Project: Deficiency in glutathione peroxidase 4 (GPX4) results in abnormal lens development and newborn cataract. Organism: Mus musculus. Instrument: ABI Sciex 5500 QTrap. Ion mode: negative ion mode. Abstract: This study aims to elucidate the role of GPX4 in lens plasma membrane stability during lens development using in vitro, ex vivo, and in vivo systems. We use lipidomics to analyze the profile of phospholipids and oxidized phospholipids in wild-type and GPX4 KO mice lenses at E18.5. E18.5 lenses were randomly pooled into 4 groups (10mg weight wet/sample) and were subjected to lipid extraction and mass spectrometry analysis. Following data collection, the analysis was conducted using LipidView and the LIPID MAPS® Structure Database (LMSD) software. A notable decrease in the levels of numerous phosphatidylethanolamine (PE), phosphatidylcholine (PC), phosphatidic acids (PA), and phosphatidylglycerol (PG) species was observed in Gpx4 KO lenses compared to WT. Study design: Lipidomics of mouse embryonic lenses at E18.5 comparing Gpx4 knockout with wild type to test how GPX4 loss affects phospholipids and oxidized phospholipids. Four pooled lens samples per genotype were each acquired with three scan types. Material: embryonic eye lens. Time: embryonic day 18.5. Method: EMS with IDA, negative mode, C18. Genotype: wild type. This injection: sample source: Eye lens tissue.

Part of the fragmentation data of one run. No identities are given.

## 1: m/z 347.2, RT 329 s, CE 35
MZ	Abund
328.3	17.20
326.5	69.14
318.4	6.82
306.4	100.00
300.6	28.89
299.9	3.90
298.7	3.90
298.3	4.87
286.4	5.19
283.2	2.92
282.1	2.60
278.5	9.42
266.1	11.36
258.6	9.74
247.9	6.82
244.1	9.74
242.7	5.84
242.2	8.76
241.4	3.57
240.3	21.11
239.3	6.49
238.2	11.36
230.3	5.84
222.4	16.23
214.2	18.18
213.8	2.92
210.7	6.49
202.4	6.17
198.2	15.91
194.3	4.22
192.2	3.25
182.6	6.17
178.2	5.52
154.1	6.17
152.2	2.92
112.2	4.87

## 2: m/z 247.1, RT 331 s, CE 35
MZ	Abund
226.5	52.94
206.5	34.84
206.1	5.43
202.9	6.79
200.5	100.00
198.5	8.14
184.5	7.24
182.4	8.14
180.3	4.07
178.5	22.17
176.4	8.14
172.6	6.79
156.4	6.34
142.4	15.38
142.0	8.14
140.3	7.24
138.4	5.43
118.5	9.05

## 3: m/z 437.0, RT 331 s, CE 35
MZ	Abund
416.4	31.34
396.5	100.00
392.3	10.45
376.6	33.58
375.7	76.86
372.4	41.80
370.4	8.21
368.4	16.42
356.4	50.72
341.0	13.43
338.5	11.19
336.5	50.00
334.1	10.45
332.5	23.13
328.5	26.12
321.4	8.96
320.1	11.94
314.8	8.96
314.4	20.15
312.3	44.02
310.9	23.88
308.4	10.45
298.4	18.65
292.3	28.38
290.5	14.19
278.2	10.45
272.3	41.03
266.4	26.12
260.4	17.16
252.0	7.47
248.5	14.19
239.7	20.15
224.2	17.91
196.4	22.38
195.5	44.02
139.6	20.15

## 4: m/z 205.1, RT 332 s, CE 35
MZ	Abund
205.4	11.73
184.3	44.56
177.1	7.81
164.2	100.00
160.3	22.67
158.3	15.63
154.4	14.85
144.5	7.81
140.3	6.25
136.3	16.41
120.1	23.45
117.0	6.25
116.3	25.78
112.1	4.69

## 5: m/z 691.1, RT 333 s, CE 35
MZ	Abund
690.7	7.40
670.4	2.62
655.1	100.00
650.6	3.25
630.5	2.17
610.7	2.08
590.7	3.52
564.5	2.08
546.6	4.06
526.4	3.25
486.7	4.06
448.7	29.32
446.4	2.62
436.6	71.92
434.5	2.44
406.4	2.17
398.5	2.53
396.5	2.89
394.7	16.88
386.5	2.53
382.5	3.07
376.6	6.14
346.6	33.30
328.3	2.17
204.7	2.80

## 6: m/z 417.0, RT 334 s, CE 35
MZ	Abund
398.4	29.62
396.5	65.21
378.5	12.87
376.5	62.23
372.4	20.17
357.1	15.02
356.4	100.00
352.3	25.75
340.4	10.30
336.4	39.07
332.5	29.18
330.4	12.44
328.4	24.89
319.7	7.72
318.3	13.31
316.3	49.36
314.4	21.02
312.5	49.78
310.5	22.75
308.4	33.46
306.3	7.72
292.4	13.31
292.0	17.60
290.2	5.58
284.4	6.44
272.5	17.60
268.4	21.02
244.3	21.02
232.2	6.44
228.1	5.58
221.4	11.59
216.3	8.59
206.4	11.16
196.3	14.59
173.7	10.73
161.9	7.72

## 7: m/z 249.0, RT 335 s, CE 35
MZ	Abund
249.4	49.18
230.3	6.45
228.3	100.00
221.0	9.68
220.4	16.93
208.5	44.32
204.6	27.41
198.8	5.65
188.4	60.48
182.2	4.03
180.3	6.45
176.4	8.87
161.0	4.03
160.2	12.90
156.5	9.68
142.2	2.42
136.2	9.68
116.5	14.52
112.2	12.90

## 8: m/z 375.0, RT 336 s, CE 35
MZ	Abund
356.3	23.51
355.8	7.38
354.4	83.88
336.6	8.29
334.4	100.00
330.4	7.38
328.8	15.67
326.9	3.69
326.3	4.61
314.4	93.09
312.2	2.30
310.7	3.23
306.4	9.68
304.6	5.53
302.4	3.23
298.2	20.75
294.5	10.14
287.9	2.77
286.3	5.53
274.3	4.61
270.3	19.36
268.5	14.76
258.3	5.53
250.7	8.29
226.8	2.77
218.5	13.83
214.6	5.53
201.3	7.84
192.4	6.45
183.0	2.77
170.3	3.23
162.4	7.38
148.7	3.23
146.0	8.29
132.3	4.61

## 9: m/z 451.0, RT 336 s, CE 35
MZ	Abund
432.3	9.74
430.3	26.98
410.4	25.10
405.7	4.50
404.7	100.00
390.4	48.68
386.9	10.49
370.6	9.36
350.4	21.35
346.5	6.37
344.4	4.87
342.6	4.87
336.7	3.37
331.7	5.24
330.5	4.87
328.4	22.09
326.4	4.50
322.2	3.74
314.3	8.99
306.4	40.45
304.5	13.11
302.3	3.74
300.4	17.22
298.3	9.74
286.7	3.00
286.3	10.86
284.6	5.24
282.1	5.99
278.7	7.49
268.3	3.00
266.4	5.62
247.0	4.50
236.6	3.00
236.1	3.00
192.9	4.50
170.2	3.00

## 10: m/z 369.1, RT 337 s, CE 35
MZ	Abund
350.4	11.87
348.5	67.42
329.7	2.12
328.4	100.00
320.4	5.72
308.4	30.32
306.8	8.05
304.3	10.17
300.4	11.23
290.6	6.36
288.5	8.27
284.3	6.36
283.8	4.24
268.2	2.97
265.9	5.72
264.3	42.60
262.4	7.84
254.2	6.15
252.3	4.66
246.1	6.78
244.4	33.06
240.3	4.66
238.8	2.97
236.3	4.03
224.5	7.84
216.7	13.14
206.5	5.94
204.5	13.35
198.3	7.42
194.6	7.84
194.2	10.60
172.1	5.09
168.6	9.12
130.3	18.88

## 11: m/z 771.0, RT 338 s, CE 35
MZ	Abund
770.8	46.02
730.7	100.00
710.7	34.91
706.7	15.87
650.8	33.33
646.8	12.70
634.3	23.80
630.6	25.39
612.5	34.91
610.6	25.39
606.5	36.50
602.8	22.22
590.4	14.28
586.6	19.04
566.6	74.61
564.4	34.91
562.7	12.70
546.6	30.15
534.5	14.28
527.5	12.70
490.5	17.46
474.4	14.28
470.4	19.04
460.2	19.04
456.5	20.63
452.5	12.70
444.4	26.98
437.1	15.87
428.4	25.39
413.4	12.70
410.3	14.28
398.7	14.28
384.4	19.04
322.3	22.22
316.4	19.04
308.4	22.22

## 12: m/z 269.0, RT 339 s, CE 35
MZ	Abund
248.4	100.00
240.3	5.04
228.3	46.04
222.3	9.35
220.5	46.76
208.3	20.86
201.6	24.46
196.4	17.99
188.3	13.67
187.7	17.26
182.1	15.83
180.4	21.57
175.5	11.51
170.8	12.95
168.5	15.11
164.4	17.99
160.4	10.79
116.4	21.57
112.4	11.51

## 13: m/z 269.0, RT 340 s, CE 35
MZ	Abund
269.4	37.75
248.4	84.73
241.8	11.23
229.2	8.16
228.4	100.00
224.6	23.48
220.4	35.73
208.3	30.61
204.4	38.77
198.1	8.16
188.4	11.23
184.4	73.51
183.9	6.12
182.3	10.21
180.4	24.49
170.8	12.24
164.7	36.75
164.2	44.90
140.5	15.31
136.5	14.28

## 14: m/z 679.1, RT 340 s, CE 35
MZ	Abund
678.7	85.89
658.6	39.99
638.6	54.10
618.6	49.41
598.6	38.82
578.6	74.12
558.6	56.49
538.6	39.99
514.5	45.87
510.4	30.59
498.7	24.71
494.5	47.07
492.4	38.82
478.3	43.53
474.4	77.64
472.5	44.70
468.5	36.47
454.4	100.00
445.3	55.27
434.4	29.42
430.4	55.27
424.6	42.36
412.5	25.88
410.5	37.65
408.4	27.05
394.4	52.93
384.4	34.11
376.6	34.11
364.5	83.54
358.5	28.25
340.6	39.99
337.6	34.11
316.6	25.88
304.5	34.11
300.6	30.59
298.2	47.07

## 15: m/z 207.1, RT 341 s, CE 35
MZ	Abund
207.2	59.99
188.2	12.50
186.3	52.47
166.2	44.98
162.4	100.00
134.4	9.99
118.3	54.98

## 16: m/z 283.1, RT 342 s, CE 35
MZ	Abund
264.3	10.11
262.4	100.00
242.3	52.80
238.4	31.44
236.0	4.50
222.4	53.93
218.7	26.96
216.2	22.47
214.6	93.22
202.6	20.23
198.2	58.42
196.2	8.99
194.3	13.48
186.1	3.37
183.2	16.85
180.3	17.98
178.7	33.70
170.3	38.19
164.2	6.74
159.0	7.86
158.3	24.72
148.4	60.68
138.3	13.48
130.2	23.59
108.2	24.72

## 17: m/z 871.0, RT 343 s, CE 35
MZ	Abund
870.9	100.00
830.8	37.08
750.6	37.08
724.7	53.22
690.8	37.08
666.6	51.61
646.8	43.55
636.4	48.39
626.6	67.72
602.6	40.33
599.3	41.94
595.7	43.55
575.5	41.94
562.5	40.33
550.5	51.61
548.7	45.17
538.3	37.08
532.5	46.78
526.4	53.22
506.5	35.47
486.5	46.78
474.6	38.72
457.8	45.17
443.4	48.39
432.1	45.17
425.4	38.72
392.5	43.55
389.2	48.39
384.4	43.55
366.5	45.17
364.7	74.17
356.5	35.47
352.5	54.83
318.2	38.72
316.6	70.95
298.1	54.83

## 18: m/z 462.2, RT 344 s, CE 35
MZ	Abund
443.4	3.06
441.5	7.50
421.4	2.45
402.5	4.29
401.5	4.75
400.7	48.09
381.4	3.22
372.2	2.76
361.5	2.76
297.4	5.66
264.7	14.54
214.8	3.06
204.5	4.13
196.2	2.30
195.4	100.00
152.2	5.51
139.3	36.90
134.4	2.60
121.3	8.88

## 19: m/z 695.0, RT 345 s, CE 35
MZ	Abund
694.7	100.00
674.7	46.78
634.7	17.74
610.6	37.08
594.5	33.86
586.8	25.81
574.4	32.25
548.6	38.72
534.6	33.86
530.6	87.11
510.5	40.33
492.4	19.36
490.5	35.47
488.6	25.81
486.5	37.08
476.3	25.81
472.6	35.47
470.5	27.42
468.4	35.47
467.5	20.97
466.5	20.97
462.5	50.00
458.4	20.97
450.4	24.19
448.4	38.72
438.7	59.67
422.5	19.36
420.3	27.42
386.5	19.36
382.5	22.58
374.6	45.17
362.5	25.81
360.5	48.39
358.7	75.83
336.3	17.74
310.3	19.36

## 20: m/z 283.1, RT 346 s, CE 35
MZ	Abund
283.0	31.37
264.5	100.00
262.1	55.24
254.4	8.96
242.4	40.31
239.4	11.94
238.1	4.48
234.3	8.96
224.6	13.44
222.2	77.67
216.3	76.17
214.1	4.48
210.4	8.96
200.4	11.94
198.5	62.74
194.4	53.75
186.4	35.84
178.8	5.97
178.3	16.42
176.2	22.40
170.3	7.47
158.2	20.92
132.3	20.92

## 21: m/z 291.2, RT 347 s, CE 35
MZ	Abund
291.1	5.93
270.5	40.42
262.2	13.00
250.1	9.89
246.5	13.85
235.2	2.26
234.4	10.17
232.3	9.04
230.4	29.08
222.3	16.10
210.3	22.03
206.5	25.14
204.5	19.50
186.4	100.00
180.2	15.82
167.2	2.82
166.4	24.01
162.3	6.22
158.3	6.78
138.3	9.89
130.2	7.63

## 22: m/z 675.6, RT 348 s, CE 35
MZ	Abund
675.7	100.00
658.0	38.84
655.6	41.33
615.6	25.61
595.6	18.18
589.5	25.61
551.3	39.67
535.6	18.18
511.4	21.48
500.9	30.57
491.4	20.67
455.4	15.70
447.4	14.88
435.5	24.79
432.5	14.88
428.5	33.89
427.4	46.29
417.4	18.18
411.1	28.10
405.5	19.84
405.0	19.84
402.2	18.18
399.4	19.84
397.5	16.53
394.6	27.27
382.5	21.48
376.5	17.36
370.6	19.01
369.5	22.31
367.5	31.40
359.6	14.88
358.5	15.70
335.6	17.36
318.6	19.84
299.4	31.40
297.1	22.31

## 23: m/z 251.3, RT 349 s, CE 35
MZ	Abund
251.4	16.25
232.2	9.83
230.5	100.00
222.5	26.93
214.5	25.66
210.4	45.75
206.4	24.80
203.0	4.28
190.3	27.36
186.3	13.68
182.5	43.59
180.2	9.83
178.5	32.91
166.4	29.91
160.3	8.98
147.2	9.40
146.3	19.23
140.4	8.98
136.1	4.28
116.5	8.98

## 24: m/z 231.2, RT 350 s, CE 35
MZ	Abund
231.4	8.04
210.4	100.00
202.7	22.12
191.0	6.89
190.3	50.27
187.4	8.04
186.3	6.32
185.6	6.32
184.9	5.46
184.4	29.58
182.3	29.31
170.4	16.08
168.2	8.61
167.2	6.61
166.1	14.36
164.2	7.18
162.9	5.46
154.3	13.79
146.3	10.05
143.0	21.54
140.3	10.92
122.5	6.03
116.0	18.39

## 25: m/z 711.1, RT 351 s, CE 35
MZ	Abund
692.6	55.11
690.6	34.70
670.6	77.53
650.7	100.00
630.6	69.41
590.5	81.61
586.5	63.28
582.5	63.28
566.5	46.94
544.4	36.75
526.5	79.57
508.5	48.98
506.5	44.89
496.6	51.02
488.4	32.66
486.5	42.85
475.2	55.11
470.6	32.66
466.4	73.49
458.3	36.75
446.6	32.66
436.5	55.11
418.6	75.54
410.3	81.61
406.5	32.66
400.5	30.62
394.3	42.85
370.6	30.62
362.8	65.32
356.7	44.89
346.5	40.81
336.7	81.61
334.5	95.91
327.0	65.32
308.1	36.75
300.3	36.75

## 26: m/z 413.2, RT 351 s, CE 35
MZ	Abund
394.4	25.87
392.4	67.09
372.4	100.00
366.7	10.53
364.2	7.89
352.4	96.04
348.4	9.21
334.4	11.84
332.4	35.96
328.4	31.57
322.5	7.02
316.3	7.45
314.4	9.65
312.4	45.60
308.5	58.77
307.4	7.45
306.4	25.00
304.6	13.16
288.3	23.24
280.3	8.77
269.8	9.21
268.5	24.56
264.2	10.53
260.3	7.02
258.3	9.65
253.9	6.58
248.5	15.35
246.4	12.28
244.2	18.42
242.1	8.33
228.8	7.02
220.5	17.55
200.3	9.21
192.4	6.14
190.2	10.53
174.5	6.58

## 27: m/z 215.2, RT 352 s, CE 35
MZ	Abund
215.5	15.75
157.2	17.24
156.4	100.00
155.5	25.13
155.1	4.43
154.3	14.29
152.4	8.87

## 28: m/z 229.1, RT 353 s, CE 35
MZ	Abund
229.3	16.42
213.2	4.83
210.4	21.73
208.5	100.00
200.3	9.18
188.4	52.14
185.0	10.62
183.0	10.62
182.4	13.04
180.3	54.09
169.0	9.66
168.3	14.48
166.4	47.33
164.5	23.19
161.0	2.90
160.4	24.15
158.2	5.80
144.2	2.90
143.1	2.90
142.3	17.87
140.4	20.28
138.2	11.11
124.4	7.72
122.2	12.08
120.2	7.72
100.0	19.32

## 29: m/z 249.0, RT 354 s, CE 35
MZ	Abund
230.5	26.82
228.5	100.00
220.1	20.74
208.4	87.81
198.5	12.20
182.2	9.76
164.2	19.52
160.6	12.20
146.3	23.15
116.1	14.64

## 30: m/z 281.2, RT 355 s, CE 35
MZ	Abund
260.5	100.00
252.7	21.80
240.3	76.27
236.1	13.87
234.2	19.81
232.5	30.71
220.6	27.73
220.0	12.88
216.5	24.76
205.2	4.95
204.1	20.80
202.4	9.90
200.4	3.96
196.4	42.57
188.6	9.90
178.7	7.92
176.3	16.83
164.2	29.71
148.2	3.96
144.3	11.88

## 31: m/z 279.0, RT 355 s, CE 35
MZ	Abund
260.3	9.72
258.3	70.27
250.7	6.86
238.2	60.56
232.3	100.00
230.4	14.28
218.3	18.85
214.3	33.16
210.2	8.57
194.5	23.43
192.4	30.85
190.5	16.00
186.3	24.00
182.4	14.28
174.1	10.29
170.6	19.43
166.3	8.57
146.4	25.14
141.9	2.86
130.5	10.29
130.0	2.86

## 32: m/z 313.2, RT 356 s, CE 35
MZ	Abund
294.5	16.03
294.1	21.38
292.4	81.85
284.2	13.91
276.1	11.23
273.6	11.23
272.3	100.00
268.3	14.44
266.5	13.91
253.2	2.67
252.5	39.02
248.0	22.45
244.3	36.36
236.2	3.21
234.6	17.11
232.4	16.58
228.3	26.20
226.2	19.25
225.2	4.28
220.3	2.67
216.1	5.35
212.5	24.59
208.4	29.95
204.3	10.16
198.0	9.09
196.9	6.95
189.1	17.65
188.6	19.25
178.0	18.18
176.5	20.84
168.4	13.36
164.5	14.97
142.5	13.91

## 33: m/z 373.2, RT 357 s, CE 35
MZ	Abund
354.3	63.43
352.4	100.00
344.6	5.02
334.0	5.73
332.4	56.61
328.3	12.90
326.8	12.90
326.3	3.94
324.4	7.17
314.1	7.17
312.5	56.27
309.0	6.81
306.3	12.90
304.4	18.64
302.2	9.67
298.7	21.49
292.4	9.32
288.3	5.73
284.4	4.30
276.2	12.90
272.4	10.39
268.4	24.37
266.3	11.47
252.9	4.30
249.1	4.66
248.4	63.43
244.5	5.02
240.4	4.30
228.5	25.80
206.1	6.45
204.4	15.77
200.2	7.17
199.4	10.75
176.3	4.30
135.1	10.39
120.4	7.52

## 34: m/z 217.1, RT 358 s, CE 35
MZ	Abund
198.4	21.05
196.6	100.00
196.1	42.10
189.4	18.42
176.5	92.12
172.5	71.06
168.4	55.27
166.3	23.67
156.4	92.12
152.3	55.27
148.3	36.84
144.4	42.10
132.3	23.67
130.3	52.61
112.3	47.35
110.3	39.47

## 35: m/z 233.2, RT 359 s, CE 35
MZ	Abund
214.9	5.96
214.3	100.00
213.1	4.58
212.1	7.33
205.0	3.67
204.6	8.71
204.1	6.42
188.0	12.84
186.6	33.91
186.2	4.58
168.2	13.75
166.5	10.55
164.9	2.29
148.1	6.42
129.0	7.33
120.5	7.80

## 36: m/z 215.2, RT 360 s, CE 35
MZ	Abund
194.5	32.49
170.2	6.67
166.3	21.68
157.4	30.83
156.6	100.00
155.8	40.82
155.3	30.01
154.2	30.83
153.2	5.00

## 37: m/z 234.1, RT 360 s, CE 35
MZ	Abund
215.5	100.00
187.6	88.23
155.4	17.65

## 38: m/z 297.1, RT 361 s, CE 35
MZ	Abund
278.4	30.83
276.3	100.00
257.2	6.67
256.2	86.71
253.2	15.00
252.5	18.34
250.4	54.16
236.3	39.17
233.1	3.33
232.2	73.36
228.4	34.16
216.4	14.18
215.9	5.00
212.2	37.50
192.1	13.33
182.3	7.50
172.3	10.00
164.9	3.33
152.3	13.33
148.8	9.17
146.4	12.50
128.3	6.67
122.9	3.33
112.3	9.17
108.3	11.67

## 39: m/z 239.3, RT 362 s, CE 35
MZ	Abund
222.6	22.43
220.4	23.38
218.3	90.70
210.5	40.17
198.4	80.34
196.3	14.96
194.4	100.00
178.7	37.39
174.4	52.34
171.1	9.35
170.3	73.85
166.2	30.85
162.7	11.21
154.3	44.85
152.5	14.02
142.2	7.48
134.4	39.26
128.3	15.89

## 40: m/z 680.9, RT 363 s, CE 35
MZ	Abund
680.7	100.00
660.8	51.32
620.6	26.98
616.7	42.33
600.6	22.75
580.7	26.46
562.4	20.10
560.6	49.19
516.5	25.93
512.5	27.51
500.6	19.58
496.5	39.16
476.5	57.13
474.5	24.87
468.4	22.22
456.5	24.87
454.5	19.58
443.5	25.39
436.5	25.39
432.7	23.80
430.5	23.28
426.4	26.46
416.4	28.56
414.4	20.10
406.5	21.69
402.5	24.87
392.4	22.75
390.5	20.63
366.5	24.34
363.5	19.58
354.2	19.04
346.5	25.39
340.5	18.52
336.5	22.75
328.4	21.17
326.5	19.58
